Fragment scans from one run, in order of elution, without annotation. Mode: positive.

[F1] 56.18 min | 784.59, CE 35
tall [>33%]: [643.61]
medium [8-33%]: [309.44 387.45 725.67 766.20 767.06 767.75]
short [<8%]: [461.13 474.28 653.02]

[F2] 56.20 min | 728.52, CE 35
tall [>33%]: [599.51 710.89 711.60]
medium [8-33%]: [468.31 473.19 642.76 649.39 669.59 709.09 709.75]

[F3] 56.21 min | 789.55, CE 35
tall [>33%]: [511.36 519.42]
medium [8-33%]: [512.44 520.43]
short [<8%]: [521.47 535.48 727.77 769.56 770.62 771.57]

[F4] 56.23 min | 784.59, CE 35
tall [>33%]: [643.58 766.64]
medium [8-33%]: [271.15 309.49 387.47 461.35 725.73 749.41 762.54 767.55]

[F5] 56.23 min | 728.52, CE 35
tall [>33%]: [599.51 683.62 709.81 710.74 711.43]
medium [8-33%]: [323.52 453.61 454.28 473.39 668.80]

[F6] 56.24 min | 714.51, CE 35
tall [>33%]: [573.52 599.41 696.43 697.33]
medium [8-33%]: [459.36 655.66 695.35 698.57]
short [<8%]: [598.42 602.54]

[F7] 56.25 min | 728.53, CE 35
tall [>33%]: [599.50 711.26]
medium [8-33%]: [709.60 710.63]
short [<8%]: [453.41 647.26 648.38 668.37 669.48 708.47]

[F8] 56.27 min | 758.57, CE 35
tall [>33%]: [281.17 341.11 429.19 502.84 600.35 697.65 698.88 699.63 739.62 740.57]

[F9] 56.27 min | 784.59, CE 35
tall [>33%]: [643.47]
medium [8-33%]: [309.35 387.42 766.81]
short [<8%]: [461.34 463.57 558.21 724.68 765.93 767.50]

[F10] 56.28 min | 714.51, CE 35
tall [>33%]: [573.60 599.60 697.35]
medium [8-33%]: [459.44 655.58 695.81 696.75]
short [<8%]: [584.13 656.72 698.60]

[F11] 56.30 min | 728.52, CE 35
tall [>33%]: [599.52 710.58 711.37]
medium [8-33%]: [453.67 454.38 628.96 648.79 669.81 683.41 709.58]

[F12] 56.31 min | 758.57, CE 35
tall [>33%]: [281.16 502.88 739.51 740.72]
medium [8-33%]: [429.16 478.37 669.59 695.56 697.70 699.35]

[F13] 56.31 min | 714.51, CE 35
tall [>33%]: [573.43 599.59 697.40]
medium [8-33%]: [459.31 695.51 696.52 698.55]
short [<8%]: [626.84 654.85 655.83]

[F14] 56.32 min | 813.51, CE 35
tall [>33%]: [519.37 535.43]
short [<8%]: [317.34 520.37 536.56]

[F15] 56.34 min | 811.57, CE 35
tall [>33%]: [519.42 535.39]
short [<8%]: [317.36 520.38]

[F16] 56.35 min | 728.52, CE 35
tall [>33%]: [599.54 709.92 711.03]
medium [8-33%]: [454.41 626.72 640.14 643.25 667.60 669.86 683.53]

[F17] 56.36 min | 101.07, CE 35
tall [>33%]: [58.91 59.89]

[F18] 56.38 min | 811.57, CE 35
tall [>33%]: [519.37 535.39]
medium [8-33%]: [520.38 536.39]
short [<8%]: [317.31]

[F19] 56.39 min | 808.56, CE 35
tall [>33%]: [465.25 497.45 498.54 551.55 552.48 553.55 611.63 666.51 722.44 723.50]

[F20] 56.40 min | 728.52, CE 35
tall [>33%]: [599.57 649.54 709.56 710.58 711.30]
medium [8-33%]: [648.32 668.61 669.48 682.40 684.68]

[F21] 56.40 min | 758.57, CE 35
tall [>33%]: [281.20 429.12 502.75 697.75 698.73 739.69 740.62]
medium [8-33%]: [477.62 673.54 699.69]

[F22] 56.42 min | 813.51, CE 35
tall [>33%]: [519.39 535.39]
medium [8-33%]: [520.40 536.44]
short [<8%]: [777.29]

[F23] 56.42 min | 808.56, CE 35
tall [>33%]: [497.66 551.39 552.48 611.51 719.68 748.16 773.28 791.02]
medium [8-33%]: [755.54 763.31]

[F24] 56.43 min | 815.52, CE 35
tall [>33%]: [519.48 520.50 521.46 535.44 536.40 537.38]
short [<8%]: [317.33 465.26 522.41 745.70]

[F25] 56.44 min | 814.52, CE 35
tall [>33%]: [519.40 520.38 535.40]
medium [8-33%]: [536.40]
short [<8%]: [317.33 521.43]

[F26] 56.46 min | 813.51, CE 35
tall [>33%]: [519.40 535.42]
medium [8-33%]: [520.38 536.42]
short [<8%]: [317.34 521.45 793.73 794.70]

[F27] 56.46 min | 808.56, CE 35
tall [>33%]: [497.43 498.56 551.38 552.46 611.44 722.60 749.74 773.35 789.70]
medium [8-33%]: [790.53]

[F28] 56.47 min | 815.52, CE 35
tall [>33%]: [519.40 520.37 521.44 535.38 536.37 537.40]
short [<8%]: [317.38 522.52 653.56 745.71]

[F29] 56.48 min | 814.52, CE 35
tall [>33%]: [519.39 535.39]
medium [8-33%]: [520.41 536.40]
short [<8%]: [317.34 521.54]

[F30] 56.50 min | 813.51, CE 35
tall [>33%]: [519.40 535.37]
medium [8-33%]: [520.43 536.48]
short [<8%]: [317.34 521.42 651.46 795.50]

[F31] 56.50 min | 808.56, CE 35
tall [>33%]: [497.34 498.41 551.43 552.43 553.51 611.57 748.84 773.45 790.75]
medium [8-33%]: [737.42]

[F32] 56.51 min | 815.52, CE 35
tall [>33%]: [519.40 520.41 521.41 535.37 536.42 537.40]
short [<8%]: [317.36 522.53 745.62]

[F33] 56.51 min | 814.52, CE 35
tall [>33%]: [519.45 520.44 535.45 536.43]
short [<8%]: [317.30 521.39 755.65]

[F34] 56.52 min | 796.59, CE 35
tall [>33%]: [519.48 599.75 617.58 666.59 681.62 737.38 750.53 768.78 778.34]
medium [8-33%]: [656.52]

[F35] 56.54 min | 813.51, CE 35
tall [>33%]: [519.40 535.36]
medium [8-33%]: [520.41 536.40]
short [<8%]: [317.23 521.51 651.58 777.40 793.92]

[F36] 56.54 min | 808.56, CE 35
tall [>33%]: [497.47 498.38 551.35 552.37 611.48]
medium [8-33%]: [537.43 773.48 789.19 790.36 791.50]

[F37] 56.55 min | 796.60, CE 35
tall [>33%]: [617.52 736.85]
medium [8-33%]: [455.01 518.99 519.59 579.38 594.54 599.56 602.36 714.65]

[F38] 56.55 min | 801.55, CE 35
tall [>33%]: [521.40]
short [<8%]: [522.53]

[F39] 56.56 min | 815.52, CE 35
tall [>33%]: [519.34 520.39 521.40 535.37 536.40 537.43]
short [<8%]: [317.41 653.63 745.60 797.75]

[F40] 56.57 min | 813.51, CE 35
tall [>33%]: [519.38 535.38]
medium [8-33%]: [520.37 536.41]
short [<8%]: [317.33 521.40 614.46 651.49 794.27 795.47]

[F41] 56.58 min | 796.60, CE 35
tall [>33%]: [519.39 599.68 617.46]
medium [8-33%]: [513.47 665.02 737.47 751.50 760.88 777.64 778.67]

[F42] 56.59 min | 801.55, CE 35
tall [>33%]: [521.37]
short [<8%]: [522.48]

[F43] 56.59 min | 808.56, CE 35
tall [>33%]: [497.42 498.53 551.45 552.44]
medium [8-33%]: [553.51 611.71 650.10 755.42 789.56 790.55]

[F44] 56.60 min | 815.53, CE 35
tall [>33%]: [520.40 521.46 535.36 536.42 537.42]
medium [8-33%]: [519.39]
short [<8%]: [465.40 522.48 745.60 755.62]

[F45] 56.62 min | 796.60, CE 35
tall [>33%]: [617.49]
medium [8-33%]: [423.96 505.42 513.54 541.52 698.59 711.51 750.79 761.17 778.59]

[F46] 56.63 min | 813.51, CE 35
tall [>33%]: [519.35 535.37]
short [<8%]: [520.48 521.48 536.47 651.73]

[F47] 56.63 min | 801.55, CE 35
tall [>33%]: [521.46 522.40]

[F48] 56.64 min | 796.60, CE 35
tall [>33%]: [519.40 779.62]
medium [8-33%]: [513.78 515.40 517.44 525.47 527.12 593.41 618.70 753.32]

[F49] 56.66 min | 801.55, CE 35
tall [>33%]: [521.39]

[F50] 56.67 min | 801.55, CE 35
tall [>33%]: [521.38 522.40]

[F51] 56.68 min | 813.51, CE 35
tall [>33%]: [519.39 535.32]
short [<8%]: [520.49 521.46 533.31 536.42 795.58]

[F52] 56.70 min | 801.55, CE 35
tall [>33%]: [521.41]

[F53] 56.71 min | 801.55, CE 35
tall [>33%]: [521.39]
medium [8-33%]: [522.37]

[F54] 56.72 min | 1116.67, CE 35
tall [>33%]: [481.31 674.90 802.59 803.22 826.31 927.54 947.21 999.56 1067.83 1098.79]

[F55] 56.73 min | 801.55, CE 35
tall [>33%]: [521.42]
medium [8-33%]: [522.44]
short [<8%]: [523.48]

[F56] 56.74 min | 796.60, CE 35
tall [>33%]: [617.38]
medium [8-33%]: [427.06 463.81 519.51 599.57 725.91 737.84 777.54 779.39]
short [<8%]: [666.42]

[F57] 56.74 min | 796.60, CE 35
tall [>33%]: [519.46 618.71 779.60]
medium [8-33%]: [617.97 709.64 737.74 739.63 751.26 761.98 780.51]

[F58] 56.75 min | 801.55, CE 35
tall [>33%]: [521.45]
medium [8-33%]: [522.40]

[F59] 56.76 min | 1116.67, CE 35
tall [>33%]: [381.31 699.65 845.51 854.55 930.77 947.46 1038.21 1071.05 1097.90 1098.66]

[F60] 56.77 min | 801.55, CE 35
tall [>33%]: [521.44]
medium [8-33%]: [522.38]
short [<8%]: [523.49]

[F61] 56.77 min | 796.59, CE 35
tall [>33%]: [519.46 617.57]
medium [8-33%]: [503.27 569.29 599.77 736.58 751.38 752.54 761.10 778.89]

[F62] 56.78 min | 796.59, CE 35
tall [>33%]: [519.46 618.51]
medium [8-33%]: [667.43 737.59 738.39 739.70 752.64 753.57 777.60 779.47]

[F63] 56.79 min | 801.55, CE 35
tall [>33%]: [521.47]
medium [8-33%]: [522.40]

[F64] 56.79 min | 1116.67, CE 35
tall [>33%]: [379.36 735.53 739.77 778.41 819.05 824.75 859.81 869.78 1004.35 1027.56]

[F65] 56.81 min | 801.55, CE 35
tall [>33%]: [521.45]
medium [8-33%]: [522.44]
short [<8%]: [523.41]

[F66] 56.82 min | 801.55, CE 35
tall [>33%]: [521.44 522.44]

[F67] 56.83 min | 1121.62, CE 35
tall [>33%]: [843.46]
short [<8%]: [509.31 844.47]

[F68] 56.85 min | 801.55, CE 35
tall [>33%]: [521.44]
medium [8-33%]: [522.43]
short [<8%]: [523.51]

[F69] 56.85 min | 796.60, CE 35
tall [>33%]: [617.64]
medium [8-33%]: [337.39 485.57 517.35 519.52 599.56 737.53 749.68 751.59 777.97]

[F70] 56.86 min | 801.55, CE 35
tall [>33%]: [521.45]
medium [8-33%]: [522.42]

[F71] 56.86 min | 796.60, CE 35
tall [>33%]: [519.47]
medium [8-33%]: [491.53 515.47 597.49 618.64 667.36 709.78 739.63 779.03 779.67]

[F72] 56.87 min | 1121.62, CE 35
tall [>33%]: [843.49]
short [<8%]: [509.27 844.46]

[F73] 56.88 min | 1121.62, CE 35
tall [>33%]: [843.52 844.49]
medium [8-33%]: [845.46]
short [<8%]: [509.26 681.47]

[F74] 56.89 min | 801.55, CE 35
tall [>33%]: [521.39]
short [<8%]: [522.52]

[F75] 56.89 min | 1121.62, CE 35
tall [>33%]: [843.51 844.48]
short [<8%]: [509.29 681.44 845.52]

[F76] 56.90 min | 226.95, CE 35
tall [>33%]: [158.89]
medium [8-33%]: [90.94]
short [<8%]: [155.13 185.16 185.99 206.28 208.22 209.13 214.91 217.36]

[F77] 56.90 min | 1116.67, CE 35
tall [>33%]: [1048.49 1070.31]
medium [8-33%]: [820.07 1042.52 1071.42]
short [<8%]: [650.29 923.58 1081.91 1088.53 1096.61]

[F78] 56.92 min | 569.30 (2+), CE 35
tall [>33%]: [430.47]
medium [8-33%]: [431.31]
short [<8%]: [263.24 431.95]

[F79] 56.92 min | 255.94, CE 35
tall [>33%]: [214.96]
short [<8%]: [232.82]

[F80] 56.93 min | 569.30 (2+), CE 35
tall [>33%]: [430.46]
short [<8%]: [263.21 431.36]

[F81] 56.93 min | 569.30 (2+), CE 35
tall [>33%]: [430.59]
medium [8-33%]: [431.33]
short [<8%]: [263.29]

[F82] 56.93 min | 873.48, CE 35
tall [>33%]: [319.33 375.38 455.35 519.27 543.31 593.37 729.51]
medium [8-33%]: [561.28 635.27 855.35]

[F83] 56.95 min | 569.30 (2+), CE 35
tall [>33%]: [430.25 431.06]
short [<8%]: [263.25 431.91]

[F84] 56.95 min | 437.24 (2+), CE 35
tall [>33%]: [299.04 575.49]
medium [8-33%]: [281.06 316.90 413.74]
short [<8%]: [309.27 340.02 409.21 414.44 611.30]

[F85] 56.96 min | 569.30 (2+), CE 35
tall [>33%]: [430.46]
short [<8%]: [263.18 431.44]

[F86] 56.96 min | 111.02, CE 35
tall [>33%]: [90.40 99.30]
short [<8%]: [110.94]

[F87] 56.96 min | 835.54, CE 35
tall [>33%]: [574.45 575.41 579.11 592.38 789.28 812.13 817.32 818.35]
medium [8-33%]: [313.36 591.48]

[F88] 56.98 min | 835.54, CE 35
tall [>33%]: [575.47]
medium [8-33%]: [817.21]
short [<8%]: [313.30 335.42 561.29 573.55 591.22 592.36 799.36 818.26]

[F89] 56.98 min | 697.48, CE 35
tall [>33%]: [599.55]
medium [8-33%]: [598.94]
short [<8%]: [679.60]

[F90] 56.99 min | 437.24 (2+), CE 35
tall [>33%]: [299.06 316.83 575.50]
medium [8-33%]: [281.21 413.87]
short [<8%]: [309.28 339.95 416.30 611.36 635.29]

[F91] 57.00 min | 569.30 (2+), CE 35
tall [>33%]: [430.41]
short [<8%]: [263.18]

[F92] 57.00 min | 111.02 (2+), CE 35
tall [>33%]: [90.51 99.32]
short [<8%]: [110.98]

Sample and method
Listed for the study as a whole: Medicago truncatula, blank sample
MS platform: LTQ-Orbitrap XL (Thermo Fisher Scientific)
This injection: organism: Medicago truncatula; treatment: 18O-labeled; tissue: shoot
Title: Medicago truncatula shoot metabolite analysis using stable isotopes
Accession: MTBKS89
